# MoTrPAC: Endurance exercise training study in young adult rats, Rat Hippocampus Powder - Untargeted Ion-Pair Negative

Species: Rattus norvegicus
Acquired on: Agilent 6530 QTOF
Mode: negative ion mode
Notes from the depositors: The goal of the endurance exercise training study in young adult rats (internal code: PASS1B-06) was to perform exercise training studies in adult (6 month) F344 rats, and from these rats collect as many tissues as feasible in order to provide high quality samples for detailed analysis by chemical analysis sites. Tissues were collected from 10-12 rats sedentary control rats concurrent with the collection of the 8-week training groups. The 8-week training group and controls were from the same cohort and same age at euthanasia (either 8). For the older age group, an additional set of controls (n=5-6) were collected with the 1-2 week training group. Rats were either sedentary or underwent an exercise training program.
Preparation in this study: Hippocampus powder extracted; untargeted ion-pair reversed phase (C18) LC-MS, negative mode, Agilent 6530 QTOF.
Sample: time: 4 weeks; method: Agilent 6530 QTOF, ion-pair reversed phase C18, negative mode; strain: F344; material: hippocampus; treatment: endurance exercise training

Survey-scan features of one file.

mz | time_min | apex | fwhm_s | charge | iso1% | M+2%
881.190 | 9.13 | 1.3e3 | 6 | - | - | -
1029.223 | 9.13 | 1.3e3 | 5 | - | - | -
734.069 | 9.13 | 1.2e3 | 7 | - | - | -
1097.252 | 9.15 | 3.3e3 | 5 | 1 | 52 | 30
1119.234 | 9.15 | 2.4e3 | 5 | 1 | 48 | -
117.020 | 9.15 | 2.3e3 | 8 | - | - | -
279.010 | 9.15 | 1.7e3 | 7 | - | - | -
1141.221 | 9.15 | 1.2e3 | 4 | - | - | -
996.179 | 9.15 | 9.8e2 | 4 | - | - | -
507.084 | 9.15 | 9.0e2 | 5 | - | - | -
762.068 | 9.16 | 9.4e2 | 8 | - | - | -
1148.218 | 9.18 | 1.1e3 | 5 | 1 | 71 | -
558.053 | 9.20 | 1.2e3 | 6 | - | - | -
397.038 | 9.20 | 9.9e2 | 6 | - | - | -
564.063 | 9.21 | 1.1e3 | 6 | - | - | -
304.061 | 9.23 | 2.5e3 | 5 | - | - | -
1033.215 | 9.23 | 2.1e3 | 6 | 1 | 55 | -
769.091 | 9.23 | 1.7e3 | 6 | - | - | -
866.142 | 9.25 | 3.1e3 | 6 | 1 | 38 | 103
1055.197 | 9.25 | 3.1e3 | 5 | 1 | 43 | 98
236.023 | 9.25 | 1.9e3 | 5 | - | - | -
768.127 | 9.25 | 1.9e3 | 8 | - | - | -
1077.179 | 9.25 | 1.8e3 | 5 | 1 | 60 | -
557.093 | 9.25 | 1.8e3 | 5 | - | - | -
632.099 | 9.25 | 1.8e3 | 5 | - | - | -
654.083 | 9.25 | 1.6e3 | 5 | - | - | -
865.116 | 9.25 | 1.4e3 | 5 | - | - | -
718.144 | 9.25 | 1.2e3 | 8 | - | - | -
1099.156 | 9.25 | 1.1e3 | 6 | - | - | -
888.124 | 9.25 | 9.7e2 | 6 | - | - | -
860.130 | 9.25 | 9.1e2 | 5 | - | - | -
1079.174 | 9.26 | 3.3e3 | 4 | 1 | 27 | -
404.150 | 9.28 | 2.3e3 | 5 | - | - | -
931.133 | 9.28 | 1.5e3 | 5 | 1 | 45 | -
1101.156 | 9.28 | 1.2e3 | 4 | - | - | -
890.116 | 9.28 | 8.9e2 | 4 | - | - | -
837.087 | 9.30 | 4.2e3 | 5 | 1 | 31 | -
61.989 | 9.30 | 2.4e3 | 7 | - | - | -
720.100 | 9.30 | 2.3e3 | 5 | - | - | -
859.069 | 9.30 | 2.2e3 | 4 | 1 | 27 | -
322.045 | 9.30 | 1.9e3 | 4 | - | - | -
717.125 | 9.30 | 1.6e3 | 5 | - | - | -
820.045 | 9.30 | 1.4e3 | 4 | 1 | 46 | -
783.094 | 9.30 | 1.3e3 | 5 | - | - | -
711.105 | 9.30 | 1.3e3 | 4 | - | - | -
714.085 | 9.30 | 1.1e3 | 4 | - | - | -
815.104 | 9.31 | 3.3e3 | 5 | - | - | -
711.031 | 9.31 | 3.1e3 | 4 | - | - | -
798.066 | 9.31 | 2.7e3 | 5 | 1 | 37 | -
672.008 | 9.33 | 2.7e3 | 5 | - | - | -
951.132 | 9.33 | 1.3e3 | 6 | 1 | 68 | -
934.094 | 9.33 | 1.1e3 | 8 | - | - | -
603.001 | 9.33 | 1.1e3 | 4 | - | - | -
912.113 | 9.33 | 1.0e3 | 12 | - | - | -
133.014 | 9.35 | 2.8e3 | 4 | - | - | -
1054.019 | 9.35 | 1.7e3 | 5 | - | - | -
1197.048 | 9.35 | 1.7e3 | 7 | 1 | 45 | -
650.027 | 9.35 | 1.2e3 | 4 | - | - | -
1191.038 | 9.35 | 1.0e3 | 6 | - | - | -
1177.197 | 9.36 | 2.5e3 | 7 | 1 | 39 | -
1169.052 | 9.36 | 1.3e3 | 4 | - | - | -
778.046 | 9.38 | 2.2e3 | 7 | - | - | -
664.976 | 9.38 | 1.6e3 | 5 | - | - | -
1010.074 | 9.38 | 1.3e3 | 6 | - | - | -
823.081 | 9.38 | 1.3e3 | 9 | - | - | -
800.032 | 9.38 | 9.4e2 | 8 | - | - | -
953.130 | 9.40 | 1.5e3 | 6 | - | - | -
726.031 | 9.40 | 1.1e3 | 10 | - | - | -
643.117 | 9.41 | 3.0e3 | 7 | 1 | 25 | -
837.034 | 9.41 | 9.6e2 | 8 | - | - | -
819.072 | 9.43 | 2.8e3 | 8 | 1 | 55 | -
994.115 | 9.43 | 2.3e3 | 7 | 1 | 40 | -
975.113 | 9.43 | 1.7e3 | 7 | 1 | 91 | -
954.135 | 9.43 | 1.5e3 | 7 | - | - | -
841.057 | 9.43 | 1.4e3 | 7 | - | - | -
1142.118 | 9.43 | 1.2e3 | 5 | - | - | -
1036.314 | 9.43 | 9.3e2 | 5 | - | - | -
535.037 | 9.45 | 3.8e3 | 9 | 1 | 16 | -
346.056 | 9.45 | 2.4e3 | 12 | - | - | -
1016.097 | 9.45 | 2.0e3 | 6 | 1 | 43 | -
732.066 | 9.45 | 1.9e3 | 8 | - | - | -
563.087 | 9.45 | 1.8e3 | 10 | 1 | 47 | -
755.109 | 9.45 | 1.0e3 | 9 | - | - | -
325.072 | 9.45 | 1.0e3 | 5 | - | - | -
614.130 | 9.45 | 9.8e2 | 5 | - | - | -
931.162 | 9.46 | 2.3e3 | 4 | 1 | 49 | -
1038.084 | 9.46 | 1.2e3 | 8 | 1 | 57 | -
477.147 | 9.46 | 9.6e2 | 7 | - | - | -
302.100 | 9.48 | 4.1e3 | 7 | 1 | 15 | -
742.113 | 9.48 | 2.6e3 | 5 | - | - | -
764.095 | 9.48 | 1.0e3 | 4 | - | - | -
521.106 | 9.50 | 3.7e3 | 8 | 1 | 20 | -
782.139 | 9.50 | 3.3e3 | 10 | 1 | 32 | -
499.129 | 9.50 | 3.1e3 | 6 | - | - | -
130.051 | 9.50 | 1.9e3 | 8 | - | - | -
718.140 | 9.50 | 1.6e3 | 6 | - | - | -
676.093 | 9.50 | 1.5e3 | 13 | - | - | -
580.057 | 9.50 | 1.4e3 | 10 | - | - | -
284.089 | 9.50 | 1.0e3 | 5 | - | - | -
1000.110 | 9.51 | 3.2e3 | 5 | - | - | -
